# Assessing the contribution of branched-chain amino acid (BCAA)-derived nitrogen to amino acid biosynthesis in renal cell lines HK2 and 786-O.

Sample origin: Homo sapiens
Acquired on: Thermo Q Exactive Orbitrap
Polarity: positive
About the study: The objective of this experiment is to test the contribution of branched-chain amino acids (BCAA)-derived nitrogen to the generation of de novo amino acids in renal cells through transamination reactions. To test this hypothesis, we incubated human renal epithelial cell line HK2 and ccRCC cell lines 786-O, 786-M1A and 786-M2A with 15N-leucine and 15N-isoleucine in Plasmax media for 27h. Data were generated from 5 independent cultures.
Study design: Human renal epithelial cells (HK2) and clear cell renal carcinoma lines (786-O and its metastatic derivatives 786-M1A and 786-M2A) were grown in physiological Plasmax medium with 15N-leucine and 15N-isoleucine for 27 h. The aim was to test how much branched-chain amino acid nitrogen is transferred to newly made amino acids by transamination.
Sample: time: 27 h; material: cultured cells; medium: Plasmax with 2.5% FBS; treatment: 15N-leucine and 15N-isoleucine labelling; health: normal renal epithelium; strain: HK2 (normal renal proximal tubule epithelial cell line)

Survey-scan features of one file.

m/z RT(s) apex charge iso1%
302.304 155 3.3e5 - -
522.353 155 3.2e5 - -
335.156 155 2.9e5 - -
240.170 155 2.2e5 - -
242.283 155 2.0e5 - -
364.341 155 1.5e5 - -
371.325 155 1.3e5 - -
336.309 155 1.3e5 - -
438.296 155 9.5e4 - -
496.338 156 6.5e5 1 20
225.133 156 6.0e5 - -
267.144 156 6.0e5 - -
343.294 156 5.8e5 - -
402.232 156 5.7e5 - -
282.278 156 5.2e5 - -
166.097 156 4.5e5 - -
134.081 156 4.5e5 - -
256.165 156 4.4e5 - -
260.127 156 3.6e5 - -
190.053 156 3.1e5 - -
480.306 156 2.1e5 - -
453.341 156 2.1e5 - -
155.117 156 2.0e5 - -
183.101 156 1.7e5 - -
138.066 156 1.6e5 - -
289.255 156 1.6e5 - -
264.158 156 1.5e5 - -
416.211 156 1.4e5 - -
227.102 156 1.4e5 - -
614.481 156 1.4e5 - -
283.164 156 1.4e5 - -
227.175 156 1.3e5 - -
97.039 156 1.3e5 - -
268.153 156 1.2e5 - -
212.127 156 1.2e5 - -
584.471 156 1.1e5 - -
425.364 156 1.0e5 - -
358.206 157 1.1e6 - -
260.185 157 1.0e6 - -
306.180 157 1.0e6 - -
213.072 157 9.5e5 - -
299.092 157 9.2e5 - -
435.130 157 9.2e5 - -
203.048 157 8.7e5 - -
215.138 157 8.5e5 - -
302.146 157 8.3e5 - -
122.096 157 8.2e5 - -
247.166 157 6.9e5 - -
144.065 157 6.8e5 - -
176.037 157 6.6e5 - -
244.262 157 6.3e5 - -
189.123 157 5.9e5 - -
228.122 157 5.8e5 - -
275.109 157 5.7e5 - -
125.070 157 5.7e5 - -
116.052 157 5.6e5 - -
202.179 157 5.3e5 - -
328.159 157 5.2e5 - -
280.164 157 5.1e5 - -
122.090 157 5.0e5 - -
284.133 157 4.7e5 - -
214.252 157 4.5e5 - -
297.079 157 4.4e5 - -
170.117 157 4.2e5 - -
181.107 157 4.0e5 - -
318.299 157 3.6e5 - -
131.016 157 3.6e5 - -
191.091 157 3.4e5 - -
217.154 157 3.4e5 - -
198.112 157 3.3e5 - -
127.086 157 3.3e5 - -
233.149 157 3.3e5 - -
270.086 157 3.3e5 - -
372.185 157 3.1e5 - -
277.094 157 3.0e5 - -
150.058 157 2.9e5 - -
96.044 157 2.9e5 - -
237.122 157 2.8e5 - -
102.037 157 2.7e5 - -
252.158 157 2.6e5 - -
334.294 157 2.6e5 - -
226.179 157 2.6e5 - -
257.098 157 2.6e5 - -
193.133 157 2.4e5 - -
116.070 157 2.2e5 - -
152.070 157 2.1e5 - -
257.087 157 2.1e5 - -
342.201 157 2.0e5 - -
198.148 157 1.9e5 - -
235.117 157 1.9e5 - -
180.101 157 1.8e5 - -
312.190 157 1.8e5 - -
156.101 157 1.7e5 - -
186.221 157 1.6e5 - -
102.055 157 1.6e5 - -
186.111 157 1.5e5 - -
251.137 157 1.4e5 - -
272.184 157 1.2e5 - -
154.086 157 1.2e5 - -
231.123 157 1.2e5 - -
154.049 157 1.1e5 - -
139.086 157 1.0e5 - -
295.164 157 8.9e4 - -
284.294 158 1.0e6 1 20
130.086 158 6.2e5 - -
226.128 158 5.6e5 - -
231.083 158 5.2e5 - -
231.071 158 5.0e5 - -
196.063 158 4.4e5 - -
242.117 158 4.4e5 - -
203.138 158 4.3e5 - -
259.103 158 3.8e5 - -
304.211 158 3.8e5 - -
248.104 158 3.6e5 - -
147.076 158 3.3e5 - -
240.107 158 3.1e5 - -
163.096 158 2.6e5 - -
82.070 158 2.6e5 - -
158.081 158 2.6e5 - -
188.066 158 2.5e5 - -
226.123 158 2.5e5 - -
186.094 158 2.4e5 - -
225.123 158 2.4e5 - -
170.092 158 2.3e5 - -
245.062 158 2.3e5 - -
188.127 158 2.2e5 - -
214.082 158 2.2e5 - -
140.070 158 2.1e5 - -
234.133 158 2.0e5 - -
100.080 158 2.0e5 - -
440.147 158 1.8e5 - -
529.355 158 1.8e5 - -
258.169 158 1.7e5 - -
286.309 158 1.7e5 - -
291.100 158 1.6e5 - -
460.237 158 1.6e5 - -
302.195 158 1.6e5 - -
298.346 158 1.5e5 - -
100.021 158 1.5e5 - -
210.079 158 1.3e5 - -
269.159 158 1.3e5 - -
126.055 158 1.1e5 - -
600.465 158 1.1e5 - -
95.060 158 1.0e5 - -
157.097 158 1.0e5 - -
168.065 160 5.7e5 - -
86.060 160 4.8e5 - -
150.054 160 3.9e5 - -
250.092 160 3.9e5 - -
172.096 160 3.7e5 - -
143.081 160 1.3e5 - -
216.066 161 6.3e5 - -
98.984 161 5.0e5 - -
250.050 161 3.6e5 - -
269.052 161 2.5e5 - -
126.066 161 2.3e5 - -
335.024 161 1.7e5 - -
139.050 161 1.7e5 - -
261.159 161 1.3e5 - -
160.096 161 1.3e5 - -
115.123 161 1.0e5 - -
212.104 161 9.2e4 - -
112.075 161 9.0e4 - -
90.091 164 2.1e5 - -
90.054 164 9.8e4 - -
304.315 164 9.8e4 - -
116.107 164 9.4e4 - -
212.086 164 9.0e4 - -
98.984 166 6.0e5 - -
223.096 166 1.3e5 - -
275.102 166 1.3e5 - -
112.050 166 9.2e4 - -
84.044 168 1.1e6 - -
244.153 168 1.3e5 - -
114.066 168 1.2e5 - -
369.350 168 9.1e4 - -
277.198 169 1.5e5 - -
91.053 169 1.1e5 - -
113.071 169 9.0e4 - -
232.189 170 4.1e5 - -
141.090 170 1.1e5 - -
139.050 170 1.1e5 - -
220.128 171 6.6e5 - -
220.108 171 5.6e5 - -
221.115 171 3.8e5 - -
220.150 171 3.6e5 - -
453.186 171 3.3e5 - -
150.112 171 2.6e5 - -
90.055 171 2.5e5 - -
220.087 171 2.2e5 - -
94.065 171 1.8e5 - -
220.100 171 1.5e5 - -
242.112 171 1.4e5 - -
323.180 171 1.4e5 - -
242.089 171 1.3e5 - -
212.083 171 1.2e5 - -
258.073 173 4.5e5 - -
264.081 173 3.2e5 - -
246.113 173 2.7e5 - -
346.072 173 2.0e5 - -
85.027 173 1.5e5 - -
304.073 173 1.4e5 - -
164.091 173 1.0e5 - -
134.027 174 1.1e6 - -
184.096 174 7.4e5 - -
324.090 174 7.0e5 1 11
233.151 174 3.6e5 - -
309.325 174 3.2e5 1 27
173.080 174 3.0e5 - -
461.209 174 2.6e5 - -
146.165 174 1.7e5 - -
84.044 175 1.1e6 - -
90.055 175 2.5e5 - -
323.094 175 1.8e5 - -
88.021 175 1.1e5 - -
255.144 177 3.4e5 - -
97.991 177 1.8e5 - -
220.153 177 1.4e5 - -
85.027 177 1.3e5 - -
333.188 177 1.1e5 - -
315.157 177 9.5e4 - -
212.127 177 9.4e4 - -
98.984 178 5.4e5 - -
274.164 178 4.6e5 1 15
132.065 178 3.3e5 - -
241.202 178 1.1e5 - -
142.086 182 1.8e5 - -
227.084 182 1.5e5 - -
383.216 182 1.1e5 - -
88.050 182 9.6e4 - -
98.984 183 5.9e5 - -
182.102 183 3.8e5 - -
165.075 183 3.6e5 - -
234.917 183 3.5e5 - -
168.945 183 2.0e5 - -
274.909 183 1.8e5 - -
176.091 183 1.5e5 - -
348.989 183 9.1e4 - -
198.087 184 7.3e5 1 9
267.076 184 4.4e5 - -
187.057 184 3.2e5 - -
171.076 184 2.6e5 - -
250.987 184 1.3e5 - -
139.050 184 1.2e5 - -
144.927 186 1.1e5 - -
122.081 187 1.0e5 - -
212.086 187 1.0e5 - -
269.100 188 4.3e5 - -
156.065 189 1.6e5 - -
348.325 189 1.6e5 - -
212.084 189 1.1e5 - -
281.294 191 2.8e5 - -
309.202 191 2.7e5 - -
144.065 191 1.6e5 - -
112.050 191 1.3e5 - -
212.105 191 1.1e5 - -
189.123 191 9.1e4 - -
338.265 191 9.0e4 - -
84.044 194 1.1e6 - -
114.055 194 3.4e5 - -
169.033 195 1.4e5 - -
162.075 196 3.3e5 - -
215.138 196 1.6e5 - -
120.065 196 1.1e5 - -
114.054 197 6.0e5 - -
345.085 197 2.5e5 1 30
112.120 197 1.3e5 - -
260.148 197 1.2e5 - -
136.061 199 1.1e6 1 6
137.058 199 2.3e5 - -
141.065 200 5.4e5 - -
96.044 201 2.1e5 - -
138.054 201 1.2e5 - -
333.175 201 9.6e4 - -
115.051 201 9.6e4 - -
114.061 203 1.1e6 - -
114.051 203 3.6e5 - -
114.059 203 3.0e5 - -
126.066 203 1.2e5 - -
98.984 204 5.9e5 - -
352.196 204 3.7e5 - -
86.071 204 2.0e5 - -
442.062 204 1.8e5 - -
82.052 204 1.7e5 - -
230.138 204 1.4e5 - -
122.060 204 9.3e4 - -
84.044 205 1.2e6 - -
177.074 205 6.5e5 1 7
152.022 205 4.4e5 - -
155.092 205 2.8e5 - -
440.065 205 2.0e5 - -
128.107 205 1.9e5 - -
222.169 205 1.8e5 - -
219.136 205 1.4e5 - -
219.012 205 1.4e5 - -
158.029 205 1.2e5 - -
143.106 205 1.1e5 - -
571.458 205 1.0e5 - -
209.153 205 9.8e4 - -
217.014 206 2.2e5 - -
174.991 206 1.9e5 - -
289.046 206 1.6e5 - -
611.182 206 1.3e5 - -
123.040 206 1.2e5 - -
129.127 206 1.1e5 - -
325.153 208 4.0e5 - -
228.121 208 3.5e5 - -
114.054 209 5.4e5 - -
114.033 209 4.7e5 - -
114.075 209 3.8e5 - -
114.098 209 3.4e5 - -
229.154 209 2.7e5 - -
115.072 209 2.3e5 - -
114.101 209 2.3e5 - -
137.045 209 1.5e5 - -
114.034 210 2.6e5 - -
220.177 210 1.0e5 - -
142.122 212 2.1e5 - -
242.157 212 2.1e5 - -
158.117 212 1.6e5 - -
144.138 212 1.5e5 - -
115.086 212 1.0e5 - -
98.984 213 5.7e5 - -
114.053 213 5.7e5 - -
114.077 213 5.2e5 - -
88.112 213 1.6e5 - -
307.142 213 1.0e5 - -
302.304 213 9.8e4 - -
276.179 215 7.4e5 1 13
237.086 215 1.6e5 - -
101.107 215 1.5e5 - -
158.092 215 1.5e5 - -
300.288 215 1.3e5 - -
237.169 215 1.3e5 - -
131.049 217 3.0e5 - -
246.133 217 1.9e5 - -
76.039 217 9.2e4 - -
227.138 218 2.0e5 - -
494.082 218 1.7e5 - -
492.085 218 1.4e5 - -
213.093 218 1.2e5 - -
320.293 218 1.2e5 - -
330.058 218 9.9e4 - -
207.112 219 6.4e5 1 13
210.049 219 3.7e5 - -
250.042 219 2.9e5 - -
149.059 219 2.6e5 - -
107.049 219 1.8e5 - -
167.083 219 1.8e5 - -
212.105 219 1.4e5 - -
121.077 219 1.2e5 - -
212.103 219 1.1e5 - -
462.145 219 1.1e5 - -
139.050 219 9.8e4 - -
247.226 219 9.2e4 - -
144.080 221 2.9e5 - -
190.086 221 2.6e5 - -
166.080 221 2.5e5 - -
236.072 221 1.8e5 - -
166.063 221 1.6e5 - -
404.216 221 1.5e5 - -
316.013 221 1.4e5 - -
421.136 221 1.1e5 - -
164.136 221 1.0e5 - -
109.101 221 1.0e5 - -
228.097 222 4.5e5 - -
118.049 222 4.0e5 - -
118.065 222 3.8e5 - -
131.049 222 2.6e5 - -
212.084 222 1.7e5 - -
137.081 222 1.6e5 - -
214.098 222 1.5e5 - -
228.268 222 1.1e5 - -
98.984 223 6.1e5 - -
302.146 223 1.3e5 - -
237.195 223 9.9e4 - -
275.103 225 1.4e5 - -
215.077 225 1.1e5 - -
158.096 225 1.1e5 - -
112.070 225 9.7e4 - -
159.062 226 4.1e5 - -
166.097 226 2.4e5 - -
212.084 226 1.3e5 - -
315.157 226 1.2e5 - -
612.180 226 9.6e4 - -
143.081 226 9.5e4 - -
133.098 227 7.7e5 - -
88.075 227 5.6e5 - -
139.097 227 4.3e5 - -
128.070 227 3.0e5 - -
112.112 228 5.6e5 - -
145.097 228 9.6e4 - -
137.045 230 8.4e5 - -
171.076 230 2.5e5 - -
111.044 230 1.1e5 - -
198.087 231 3.1e5 - -
146.081 231 2.0e5 - -
131.053 231 9.2e4 - -
342.201 231 9.1e4 - -
159.027 232 7.2e5 1 6
